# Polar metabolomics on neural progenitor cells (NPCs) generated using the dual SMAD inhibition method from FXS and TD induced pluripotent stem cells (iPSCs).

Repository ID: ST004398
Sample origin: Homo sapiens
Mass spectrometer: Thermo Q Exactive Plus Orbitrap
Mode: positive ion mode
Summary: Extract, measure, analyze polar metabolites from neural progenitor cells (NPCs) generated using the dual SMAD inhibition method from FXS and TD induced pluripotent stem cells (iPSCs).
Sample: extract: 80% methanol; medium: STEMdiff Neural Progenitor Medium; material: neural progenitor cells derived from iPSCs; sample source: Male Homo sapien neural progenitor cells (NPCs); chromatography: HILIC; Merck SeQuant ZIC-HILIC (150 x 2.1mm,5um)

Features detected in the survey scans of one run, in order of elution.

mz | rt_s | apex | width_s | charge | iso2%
167.132 | 289 | 6.0e4 | 11 | - | -
165.050 | 289 | 6.0e4 | 10 | - | -
111.067 | 289 | 5.7e4 | 11 | - | -
338.341 | 289 | 5.6e4 | 33 | - | -
215.103 | 289 | 5.4e4 | 20 | - | -
130.123 | 289 | 5.3e4 | 43 | - | -
194.154 | 289 | 5.2e4 | 14 | - | -
182.092 | 289 | 5.1e4 | 14 | - | -
89.060 | 289 | 5.0e4 | 11 | - | -
115.050 | 289 | 5.0e4 | 14 | - | -
86.061 | 290 | 4.9e5 | 68 | - | -
190.086 | 290 | 3.0e5 | 14 | - | -
207.113 | 290 | 2.0e5 | 13 | - | -
102.067 | 290 | 8.2e4 | 57 | - | -
255.145 | 290 | 6.9e4 | 17 | - | -
327.078 | 290 | 6.4e4 | 16 | - | -
154.123 | 290 | 6.0e4 | 17 | - | -
346.160 | 290 | 5.9e4 | 9 | - | -
227.139 | 290 | 5.6e4 | 14 | - | -
166.079 | 292 | 3.4e5 | 11 | - | -
328.139 | 292 | 2.0e5 | 20 | - | -
175.098 | 292 | 1.7e5 | 64 | - | -
250.043 | 292 | 1.6e5 | 19 | - | -
276.137 | 292 | 1.4e5 | 16 | - | -
229.154 | 292 | 1.0e5 | 16 | - | -
121.065 | 292 | 7.1e4 | 14 | - | -
269.124 | 292 | 7.0e4 | 14 | - | -
225.196 | 292 | 6.7e4 | 49 | - | -
233.079 | 292 | 6.3e4 | 28 | - | -
205.108 | 292 | 4.0e4 | 16 | - | -
250.051 | 293 | 3.7e5 | 31 | - | -
166.081 | 293 | 2.6e5 | 9 | - | -
241.154 | 293 | 2.3e5 | 41 | - | -
276.144 | 293 | 2.3e5 | 21 | - | -
407.269 | 293 | 1.9e5 | 64 | - | -
261.131 | 293 | 1.1e5 | 31 | - | -
209.069 | 293 | 9.7e4 | 23 | - | -
208.064 | 293 | 8.3e4 | 23 | - | -
105.070 | 293 | 7.8e4 | 30 | - | -
305.157 | 293 | 7.1e4 | 10 | - | -
117.074 | 293 | 5.7e4 | 41 | - | -
211.097 | 293 | 5.3e4 | 36 | - | -
164.115 | 293 | 5.3e4 | 19 | - | -
222.149 | 293 | 5.1e4 | 27 | - | -
147.080 | 293 | 4.8e4 | 29 | - | -
122.081 | 295 | 3.7e5 | 60 | - | -
129.055 | 295 | 5.4e4 | 19 | - | -
185.111 | 295 | 5.4e4 | 7 | - | -
133.076 | 295 | 5.2e4 | 9 | - | -
170.129 | 295 | 5.1e4 | 20 | - | -
209.154 | 295 | 5.0e4 | 24 | - | -
166.098 | 296 | 1.0e5 | 43 | - | -
203.223 | 296 | 4.3e4 | 21 | - | -
189.073 | 297 | 3.3e5 | 14 | - | -
316.137 | 297 | 1.4e5 | 26 | - | -
382.877 | 297 | 5.5e4 | 21 | - | -
232.076 | 297 | 5.5e4 | 19 | - | -
184.181 | 297 | 5.2e4 | 13 | - | -
185.154 | 297 | 4.6e4 | 19 | - | -
139.098 | 299 | 2.5e5 | 17 | - | -
141.066 | 299 | 1.1e5 | 80 | - | -
280.162 | 299 | 7.6e4 | 138 | - | -
197.128 | 299 | 6.4e4 | 19 | - | -
330.060 | 299 | 4.8e4 | 13 | - | -
159.028 | 300 | 1.0e5 | 13 | - | -
206.040 | 300 | 9.3e4 | 14 | - | -
290.135 | 300 | 8.1e4 | 19 | - | -
154.990 | 300 | 5.6e4 | 31 | - | -
212.033 | 300 | 4.0e4 | 11 | - | -
128.954 | 302 | 5.0e5 | 24 | - | -
322.910 | 302 | 4.2e4 | 17 | - | -
629.378 | 302 | 4.1e4 | 14 | - | -
81.070 | 302 | 3.9e4 | 13 | - | -
213.123 | 303 | 1.7e5 | 31 | - | -
144.927 | 303 | 1.5e5 | 26 | - | -
201.123 | 303 | 8.6e4 | 46 | - | -
293.170 | 303 | 8.0e4 | 16 | - | -
322.107 | 303 | 5.9e4 | 19 | - | -
162.998 | 303 | 4.5e4 | 26 | - | -
182.104 | 303 | 4.2e4 | 10 | - | -
236.073 | 303 | 3.5e4 | 10 | - | -
185.092 | 303 | 3.4e4 | 7 | - | -
120.066 | 305 | 2.1e5 | 20 | - | -
102.055 | 305 | 1.7e5 | 29 | - | -
141.051 | 305 | 8.5e4 | 63 | - | -
124.041 | 305 | 7.3e4 | 51 | - | -
560.470 | 305 | 7.2e4 | 61 | - | -
253.122 | 305 | 6.2e4 | 11 | - | -
120.056 | 305 | 4.9e4 | 16 | - | -
108.081 | 305 | 4.4e4 | 10 | - | -
257.150 | 305 | 3.8e4 | 9 | - | -
164.038 | 306 | 5.9e5 | 14 | - | -
146.027 | 306 | 5.8e5 | 16 | - | -
339.264 | 306 | 1.5e5 | 39 | - | -
201.052 | 306 | 6.5e4 | 16 | - | -
308.091 | 306 | 5.1e4 | 23 | - | -
312.983 | 306 | 4.5e4 | 7 | - | -
164.067 | 307 | 2.8e5 | 101 | - | -
100.022 | 307 | 1.6e5 | 16 | - | -
139.018 | 307 | 1.2e5 | 98 | - | -
